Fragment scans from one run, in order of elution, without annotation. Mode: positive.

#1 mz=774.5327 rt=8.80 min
mz,intensity
109.101,61
125.001,111
133.098,58
140.075,55
171.142,64
183.170,71
184.074,999
185.072,101
213.137,71
275.161,60
308.220,60
312.085,56
317.127,72
320.222,60
337.279,57
342.304,53
410.969,63
455.304,60
510.393,60
583.469,69
590.375,68
593.494,59
615.492,92
636.479,63
677.448,55
756.516,79
757.514,74
771.476,62

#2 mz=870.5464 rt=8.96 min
mz,intensity
124.996,112
146.974,91
183.978,91
184.073,999
185.077,84
203.073,93
226.956,88
231.092,91
267.267,125
268.002,97
271.315,119
283.030,117
291.110,88
433.366,101
465.309,101
465.354,99
508.306,106
540.537,86
589.423,89
589.474,101
663.023,94
687.631,232
688.623,132
692.274,88
703.580,123
782.573,88
784.576,88
812.540,162

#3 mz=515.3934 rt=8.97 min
mz,intensity
99.042,78
114.039,90
130.006,73
199.132,96
217.076,101
221.148,85
238.915,89
239.234,67
256.282,73
257.272,70
265.091,107
281.050,103
283.254,93
284.259,73
311.156,90
313.266,78
333.268,75
375.147,73
375.174,106
377.225,76
399.294,96
400.232,73
419.345,71
441.022,92
451.355,78
500.351,84
512.497,79
515.390,999

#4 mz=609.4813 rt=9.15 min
mz,intensity
68.069,92
87.037,90
173.094,90
177.095,90
199.064,114
200.979,131
223.127,152
240.993,96
266.169,98
280.297,114
281.096,87
294.268,125
327.226,999
327.275,127
328.227,162
329.233,106
345.247,108
349.307,94
353.174,94
365.183,92
402.813,102
447.275,131
486.407,104
529.416,119
553.427,131
562.324,96
582.364,100
607.343,106

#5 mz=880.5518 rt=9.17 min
mz,intensity
86.097,142
132.099,137
146.979,130
184.073,999
185.074,139
261.948,125
305.977,139
413.237,125
414.235,127
523.117,130
555.464,132
557.288,183
623.496,142
697.506,130
698.485,137
699.499,137
753.456,159
754.480,166
810.505,125
812.537,214
813.529,230
820.501,230
876.509,125
877.458,127
878.430,185
878.544,173
878.719,190
880.551,149

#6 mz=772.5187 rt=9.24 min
mz,intensity
83.051,68
90.030,63
95.082,62
133.086,67
161.100,62
184.074,999
185.073,93
227.082,69
229.145,58
255.087,57
327.239,57
368.124,58
393.233,75
396.326,69
397.098,69
413.311,58
476.955,70
493.386,89
533.418,84
573.440,61
613.489,73
614.488,59
615.491,80
626.494,57
627.551,60
631.496,102
633.505,114
772.522,130

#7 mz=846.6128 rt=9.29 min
mz,intensity
87.043,100
98.984,131
124.998,113
184.074,999
184.110,114
201.047,120
219.022,125
259.166,104
262.830,102
269.240,136
270.131,114
313.269,162
341.329,109
380.320,102
395.850,105
396.317,107
407.106,142
535.102,114
551.387,118
648.374,105
652.333,102
661.610,414
662.617,325
663.629,114
686.460,118
688.518,131
783.118,111
844.476,102

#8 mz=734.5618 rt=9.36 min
mz,intensity
117.099,128
163.083,105
184.073,999
185.078,88
194.162,133
224.141,73
258.833,96
263.136,105
277.214,98
279.263,161
286.838,90
309.202,98
335.121,77
369.306,100
379.328,88
395.348,83
411.267,81
461.163,75
477.349,73
488.167,88
517.178,73
564.269,92
598.886,94
691.458,98
693.990,103
699.478,83
711.188,75
723.657,152

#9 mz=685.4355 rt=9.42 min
mz,intensity
81.070,72
121.104,57
129.076,58
155.143,43
157.130,50
163.144,52
184.075,120
211.056,60
215.095,57
229.118,43
231.162,52
239.142,50
265.162,51
293.281,49
341.310,51
402.415,54
445.269,55
473.773,43
475.289,47
497.337,50
503.313,53
505.344,44
547.380,43
604.416,43
608.398,45
611.887,52
667.320,49
685.434,999

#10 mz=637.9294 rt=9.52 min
mz,intensity
87.041,504
175.135,632
184.075,461
197.114,384
203.129,683
204.128,555
208.031,435
215.144,393
229.141,683
233.179,444
234.943,401
242.303,512
261.178,837
284.809,393
319.214,999
341.200,683
347.204,512
349.244,401
361.305,427
368.741,418
381.169,777
418.076,529
470.326,435
475.293,401
513.176,401
532.305,410
617.391,401
635.360,393

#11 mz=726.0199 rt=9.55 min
mz,intensity
87.043,32
115.078,51
117.091,36
118.091,32
175.136,54
186.125,70
190.899,31
215.147,39
229.139,32
233.174,65
258.172,33
285.289,32
289.180,32
339.282,32
376.203,32
607.392,33
663.462,56
664.445,36
665.466,44
684.945,32
685.435,999
685.553,43
686.438,487
686.600,40
687.441,184
688.449,36
689.882,33
722.525,49

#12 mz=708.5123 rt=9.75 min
mz,intensity
136.121,78
177.152,84
184.070,63
422.495,61
476.231,91
495.267,594
496.274,128
496.377,68
497.266,108
497.325,61
498.279,65
514.151,65
550.380,64
551.117,65
551.329,511
552.330,284
553.339,122
554.347,63
607.388,869
608.393,439
608.455,70
609.400,109
663.457,999
664.453,345
664.546,86
665.470,71
687.476,72
705.439,124

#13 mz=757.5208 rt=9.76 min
mz,intensity
77.912,130
105.115,100
117.094,112
158.091,97
175.132,200
177.139,107
179.006,117
184.074,999
185.079,86
186.128,197
215.151,110
274.195,88
331.220,85
346.239,86
367.313,88
405.340,88
407.332,83
505.341,97
505.386,95
597.488,118
613.476,130
614.497,82
638.980,83
664.454,132
665.571,85
741.528,82
755.552,145
757.521,468

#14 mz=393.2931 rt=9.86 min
mz,intensity
107.962,47
121.032,105
123.116,105
134.099,94
144.037,67
148.986,103
149.023,999
150.028,197
155.086,81
167.032,74
184.073,98
217.079,96
240.099,70
241.116,96
251.048,96
278.142,99
281.190,85
391.157,87
391.275,56

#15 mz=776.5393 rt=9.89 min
mz,intensity
86.960,91
110.944,72
116.084,85
181.953,71
184.073,999
184.110,94
185.076,134
186.076,83
261.167,68
275.199,66
341.288,70
352.211,94
385.228,87
429.282,72
495.400,227
503.317,71
535.435,116
551.322,69
581.247,75
617.455,72
617.508,114
618.510,69
618.545,72
717.430,77
755.496,68
756.537,80
757.546,140
774.554,130

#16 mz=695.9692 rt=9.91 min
mz,intensity
87.045,838
98.026,393
101.102,722
145.087,406
157.103,451
186.120,477
190.900,999
200.120,554
203.133,722
204.133,393
215.162,361
219.122,400
229.141,432
230.151,348
237.221,458
261.167,393
265.175,425
266.192,367
289.004,380
319.204,516
359.203,361
367.806,380
368.954,393
413.273,438
439.337,374
663.450,393
664.463,503
693.475,425

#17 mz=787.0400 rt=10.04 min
mz,intensity
87.048,106
99.079,193
117.089,243
119.097,102
124.087,271
157.105,100
157.127,99
175.132,96
184.073,999
185.075,150
186.125,196
191.902,96
215.146,219
233.173,106
244.167,163
302.706,96
328.869,117
335.251,100
392.278,110
444.999,94
445.775,97
487.319,97
545.408,105
603.521,106
646.359,102
783.570,327
784.581,175
787.031,318

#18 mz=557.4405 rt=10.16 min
mz,intensity
73.027,91
139.075,64
146.916,98
162.942,61
184.888,84
215.749,109
226.149,110
241.117,89
269.861,85
279.194,91
280.222,100
282.205,77
284.846,69
316.176,66
321.137,89
333.120,73
408.218,73
428.114,48
454.999,78
494.836,41
513.335,93
515.322,126
517.898,73
536.363,144
539.059,103
555.423,85
555.826,53
557.435,999

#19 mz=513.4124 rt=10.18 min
mz,intensity
129.910,70
148.029,69
163.005,89
172.865,137
239.154,82
244.838,69
256.262,74
259.188,75
283.262,74
284.182,69
284.275,72
284.819,105
290.784,81
309.803,106
345.229,86
348.183,70
361.805,81
363.791,87
366.907,70
375.282,132
381.336,79
433.333,82
469.300,91
471.798,103
472.325,91
510.316,75
511.410,84
513.414,999

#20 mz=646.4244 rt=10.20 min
mz,intensity
115.071,118
134.087,101
148.930,105
157.117,116
157.135,105
165.098,138
177.117,138
203.121,124
206.135,101
208.000,101
215.177,130
264.270,151
284.963,107
308.818,145
316.919,101
320.976,120
340.932,101
354.237,134
375.244,124
407.182,109
460.123,122
487.316,116
568.984,114
626.061,109
630.613,101
638.562,101
643.383,101
646.425,999

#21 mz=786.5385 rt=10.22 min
mz,intensity
60.939,185
117.092,179
118.089,147
125.094,205
180.063,179
184.073,999
185.042,193
186.123,153
215.142,170
229.145,153
244.167,240
284.336,263
338.167,147
349.285,176
367.323,147
395.250,185
400.742,159
410.853,162
425.215,176
430.771,153
469.336,167
605.565,173
616.567,173
643.913,173
768.563,208
783.579,306
784.538,248
786.539,176

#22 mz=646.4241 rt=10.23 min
mz,intensity
102.104,152
115.074,132
141.099,110
145.875,135
148.976,117
157.120,329
177.122,126
233.189,161
235.160,150
235.182,141
236.167,152
273.209,110
284.816,137
297.100,112
308.141,146
341.188,115
371.240,229
412.766,159
440.960,143
448.329,115
449.331,132
519.057,123
577.436,128
589.406,187
601.518,123
606.785,123
643.379,126
646.424,999

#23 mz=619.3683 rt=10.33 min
mz,intensity
83.049,117
87.045,196
87.865,115
90.976,140
93.069,171
121.043,125
132.997,199
155.054,115
163.152,199
163.892,125
181.951,122
190.913,145
197.154,163
201.975,140
223.012,166
242.050,140
244.854,120
370.871,163
441.302,117
547.371,173
573.411,130
574.362,130
576.423,168
602.405,161
616.583,166
616.637,158
617.459,145
619.364,999

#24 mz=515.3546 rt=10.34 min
mz,intensity
90.976,137
134.028,147
140.068,152
161.026,185
181.083,149
181.951,159
184.886,245
264.154,116
265.830,123
284.269,113
289.796,142
290.036,113
291.853,137
318.802,154
320.806,116
329.180,142
336.801,144
355.221,144
363.792,118
371.165,137
384.184,135
393.170,106
469.316,113
470.327,250
512.340,118
513.330,132
513.407,234
515.357,999

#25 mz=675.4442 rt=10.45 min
mz,intensity
87.083,200
99.085,212
117.089,178
155.100,154
157.123,369
158.120,157
177.119,455
200.117,200
203.137,169
206.138,212
215.137,163
218.915,194
266.843,191
274.213,169
316.995,166
336.810,151
342.774,240
352.803,212
356.918,175
371.228,154
374.702,157
395.176,212
424.724,172
448.903,188
454.339,169
499.251,172
597.469,212
675.436,999

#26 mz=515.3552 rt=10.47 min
mz,intensity
47.049,130
140.956,165
157.068,142
190.874,171
212.957,136
231.065,130
240.241,235
252.875,142
256.268,151
272.157,153
274.800,151
309.111,139
318.793,142
363.786,206
365.186,145
381.328,133
427.267,188
434.976,153
441.811,165
454.773,139
469.319,148
472.082,133
477.331,177
508.830,151
513.338,151
513.405,463
513.514,145
515.350,999

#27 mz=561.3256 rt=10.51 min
mz,intensity
90.976,223
149.017,108
158.972,97
161.130,130
177.125,108
195.002,126
246.870,97
284.809,95
285.809,126
309.335,99
310.304,97
315.198,93
346.971,112
373.240,97
399.243,102
421.232,97
423.082,144
455.470,160
512.434,122
515.317,118
515.377,146
516.321,154
522.141,112
559.280,99
559.381,737
559.522,386
559.812,97
561.322,999

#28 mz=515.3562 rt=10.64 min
mz,intensity
123.039,142
142.944,120
146.069,152
174.043,115
184.883,118
190.877,93
208.887,99
213.007,95
309.112,115
312.297,95
318.797,221
319.788,130
326.812,101
340.973,105
346.801,115
363.841,166
381.803,107
408.777,105
411.268,109
424.966,126
426.812,134
444.809,128
457.024,101
469.323,215
471.544,93
478.058,126
513.421,99
515.359,999

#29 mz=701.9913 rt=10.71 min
mz,intensity
117.087,476
157.124,860
157.143,607
157.859,638
177.111,999
184.073,699
190.904,469
200.954,461
206.136,500
211.015,461
215.165,822
229.145,507
280.841,476
316.699,453
331.250,615
353.252,692
379.836,461
399.232,469
407.307,461
410.816,492
475.332,515
493.342,476
696.953,599
697.346,661
698.987,492
699.033,469
699.446,492
699.958,461

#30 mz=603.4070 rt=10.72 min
mz,intensity
121.106,142
140.961,109
184.899,82
208.890,107
226.956,144
227.127,98
228.934,95
240.895,114
244.844,105
252.869,86
284.812,116
311.124,84
320.190,140
356.796,107
364.258,107
371.173,98
432.345,84
433.391,114
437.199,151
448.375,121
489.289,91
557.498,126
560.955,100
586.392,84
601.405,95
601.470,95
601.619,112
603.408,999

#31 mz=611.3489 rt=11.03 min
mz,intensity
87.044,249
107.966,147
123.017,147
162.044,128
170.848,143
216.922,137
226.968,145
242.294,145
263.256,134
282.277,212
283.284,217
290.957,160
310.308,256
313.177,999
319.084,158
346.245,143
401.020,145
401.868,145
457.461,169
471.327,132
548.175,139
553.387,724
555.388,180
555.431,130
557.307,139
565.571,154
588.907,134
593.445,139

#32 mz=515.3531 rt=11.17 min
mz,intensity
134.016,90
158.962,110
164.942,98
184.893,94
218.922,94
219.001,102
219.873,94
223.091,100
256.262,106
262.917,119
284.268,100
326.818,85
329.205,98
336.798,117
339.238,92
349.236,96
351.171,92
362.988,98
363.783,92
374.234,83
381.800,110
427.266,90
453.794,85
469.312,135
479.005,96
492.706,90
513.427,135
515.353,999

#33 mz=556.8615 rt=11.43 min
mz,intensity
87.045,855
109.068,744
131.070,544
177.116,588
190.898,577
216.926,588
219.227,555
221.148,644
222.978,788
226.949,999
259.969,644
264.989,644
269.980,943
272.100,544
283.045,533
287.818,611
303.820,588
311.280,555
327.206,588
333.107,522
339.043,544
352.796,855
489.840,710
553.360,633
553.836,566
554.347,599
554.440,533
555.317,533

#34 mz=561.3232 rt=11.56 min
mz,intensity
90.978,81
113.959,77
145.129,75
157.091,81
158.969,85
165.026,88
176.070,105
227.955,94
242.852,78
281.304,121
289.140,97
310.316,89
324.752,80
371.171,85
399.251,85
404.120,74
418.870,121
438.992,92
457.296,86
458.768,75
495.305,112
505.443,97
515.317,254
516.324,77
531.568,75
559.380,522
559.519,999
561.324,413

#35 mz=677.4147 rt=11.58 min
mz,intensity
108.089,129
129.983,89
177.168,165
181.949,102
184.890,110
188.927,91
206.941,114
227.125,87
238.071,97
270.971,178
281.095,83
307.942,89
358.150,91
371.185,134
392.788,89
394.761,115
403.130,104
405.012,95
412.968,104
442.803,112
472.296,157
521.978,83
545.374,106
607.932,117
611.038,95
632.435,87
675.448,104
677.416,999

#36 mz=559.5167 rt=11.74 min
mz,intensity
77.906,134
159.077,145
189.049,147
194.020,119
207.063,110
216.953,105
218.931,281
222.979,130
226.950,116
236.989,110
252.963,119
253.802,143
256.905,103
262.843,127
290.875,110
312.092,116
328.851,125
330.974,112
345.003,108
365.716,110
399.227,132
417.247,119
458.273,121
483.995,105
513.347,134
534.435,119
557.405,112
559.515,999

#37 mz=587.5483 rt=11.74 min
mz,intensity
115.075,113
121.104,93
123.940,84
132.872,93
158.028,103
158.959,96
182.944,94
186.883,89
202.883,108
216.919,146
221.048,120
256.905,144
259.976,96
275.153,98
287.054,120
288.943,82
295.918,115
298.681,115
314.869,101
315.003,94
385.185,84
411.267,106
421.232,103
421.905,144
527.002,91
545.363,89
551.312,89
587.545,999

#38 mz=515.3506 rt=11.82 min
mz,intensity
90.977,139
98.978,123
107.967,150
128.955,139
131.959,144
132.986,139
175.957,112
176.065,144
247.100,108
254.054,162
308.806,236
314.991,105
318.788,101
326.813,105
336.872,101
354.807,103
359.428,105
363.790,135
385.976,108
391.011,123
397.801,130
426.801,115
430.299,112
446.661,101
457.293,112
501.266,105
513.427,115
515.353,999

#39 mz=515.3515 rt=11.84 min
mz,intensity
105.020,126
124.084,105
134.020,137
135.005,141
140.968,130
162.044,126
196.030,128
196.980,96
202.902,163
219.216,120
245.055,154
256.271,137
256.994,107
296.972,118
309.813,107
354.815,120
369.221,130
369.343,122
381.816,113
383.843,111
404.130,116
410.936,101
445.281,105
469.261,116
469.313,135
477.201,101
481.234,98
515.356,999

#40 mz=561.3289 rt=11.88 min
mz,intensity
135.084,152
158.965,323
163.001,160
172.980,160
190.924,134
234.941,134
241.040,165
245.038,157
254.988,320
260.962,157
271.139,132
273.143,145
297.001,126
310.308,145
322.939,134
324.788,137
331.261,194
334.017,165
334.929,126
357.143,157
411.329,150
421.939,139
422.184,126
515.315,467
516.330,160
559.380,999
559.519,684
561.325,955

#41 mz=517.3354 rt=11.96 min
mz,intensity
52.064,136
80.950,94
90.981,94
105.072,115
106.965,88
107.082,136
130.996,121
135.005,88
145.909,115
174.957,107
175.036,117
176.063,98
184.887,170
185.099,115
190.902,107
256.925,113
259.000,121
313.038,105
347.205,92
379.000,132
411.266,101
423.271,107
458.347,90
469.304,126
469.351,119
514.660,90
515.353,999
517.342,197

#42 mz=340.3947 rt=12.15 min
mz,intensity
90.977,142
107.967,107
109.104,107
160.075,137
167.112,105
177.986,72
184.886,92
226.954,111
237.143,105
253.154,68
255.211,102
296.298,164
297.292,55
338.676,63
340.394,999

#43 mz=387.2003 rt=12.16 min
mz,intensity
109.097,127
123.941,149
184.986,119
200.121,127
233.071,122
237.121,151
283.154,100
283.191,162
284.162,130
295.188,124
295.212,116
318.180,103
321.273,143
324.320,51
329.184,67
340.915,111
341.192,602
342.196,111
344.193,78
385.155,103
385.253,370
385.428,127
387.197,999

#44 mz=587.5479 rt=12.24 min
mz,intensity
107.936,131
113.057,152
135.003,122
172.033,104
200.950,111
216.919,185
218.926,104
226.966,111
249.932,113
271.015,131
280.162,144
282.079,102
305.179,96
317.097,131
324.284,98
352.885,104
360.989,111
371.247,104
385.187,102
388.992,98
392.300,107
394.421,113
459.480,113
575.079,102
581.475,128
584.283,113
585.469,104
587.551,999

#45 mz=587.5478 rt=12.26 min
mz,intensity
80.947,120
82.944,154
90.976,152
132.988,144
133.088,144
158.963,214
184.914,142
226.952,173
231.202,118
243.847,120
252.869,120
256.903,132
283.158,120
284.816,140
287.995,116
303.906,144
312.058,152
322.175,132
325.828,149
325.889,125
333.091,161
354.903,128
379.887,144
384.851,125
409.264,140
543.338,123
585.415,144
587.545,999

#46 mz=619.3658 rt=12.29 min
mz,intensity
90.983,101
149.977,92
158.959,103
162.047,78
176.068,90
195.102,121
210.885,90
216.922,194
221.000,105
226.951,112
260.121,103
284.919,109
338.913,100
350.073,81
351.917,76
359.207,139
366.918,74
368.802,101
416.967,96
446.974,83
448.972,85
453.918,83
483.235,80
497.736,121
615.573,100
617.385,80
617.433,92
619.365,999

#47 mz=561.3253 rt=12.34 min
mz,intensity
107.967,135
135.003,113
158.963,224
161.031,136
216.925,97
228.958,129
230.985,105
242.842,95
272.978,97
284.822,105
298.969,113
321.015,103
325.070,146
330.844,101
337.027,109
341.178,103
355.115,113
363.219,101
387.838,103
406.881,111
450.898,105
515.317,309
516.316,139
537.891,99
538.569,117
559.380,623
559.514,936
561.321,999

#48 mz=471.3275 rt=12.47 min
mz,intensity
116.994,113
126.968,118
134.018,144
135.002,106
145.040,132
175.035,127
175.954,97
176.070,179
182.893,104
184.890,125
200.061,127
200.959,106
202.088,101
213.012,87
242.851,132
252.985,113
260.136,127
260.954,144
278.752,118
295.084,97
306.923,141
331.180,113
351.991,151
384.280,113
425.300,97
428.208,106
469.389,247
471.326,999

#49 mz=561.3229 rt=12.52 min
mz,intensity
73.877,77
106.064,117
120.986,113
135.005,101
158.964,95
176.065,187
187.992,96
218.915,70
226.949,91
228.999,74
238.954,79
266.987,74
310.306,72
341.798,107
347.785,76
399.234,95
425.193,86
457.307,100
470.308,98
515.319,120
516.328,91
558.385,81
559.024,91
559.269,77
559.382,394
559.454,119
559.514,999
561.325,757

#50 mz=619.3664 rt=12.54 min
mz,intensity
90.972,117
124.108,82
200.120,96
226.951,96
228.955,104
246.951,107
256.963,96
284.269,96
288.943,130
330.906,113
341.200,120
343.226,95
427.838,82
438.787,95
457.278,80
459.253,96
461.278,80
473.297,85
504.076,87
515.313,109
534.867,89
573.448,85
594.400,102
615.575,85
616.542,83
616.585,89
617.403,133
619.366,999

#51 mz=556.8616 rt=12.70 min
mz,intensity
87.047,326
146.086,283
158.958,577
163.000,299
175.010,256
181.086,320
201.013,272
206.138,422
216.925,283
218.924,267
226.949,999
227.946,262
251.014,278
254.985,272
311.293,262
327.203,326
338.182,337
347.216,267
351.001,347
352.900,566
375.930,278
419.008,272
497.011,337
517.048,267
553.457,294
553.838,299
554.379,326
554.416,272

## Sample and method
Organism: Mus musculus
MS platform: maXis
Study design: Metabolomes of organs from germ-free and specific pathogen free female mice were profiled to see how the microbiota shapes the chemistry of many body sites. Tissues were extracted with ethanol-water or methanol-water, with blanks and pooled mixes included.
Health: healthy
Sex: female
Genotype: specific pathogen free
Extract: ethanol-water (9:1)
Method: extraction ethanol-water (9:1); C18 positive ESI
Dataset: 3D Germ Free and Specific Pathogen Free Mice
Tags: mouse
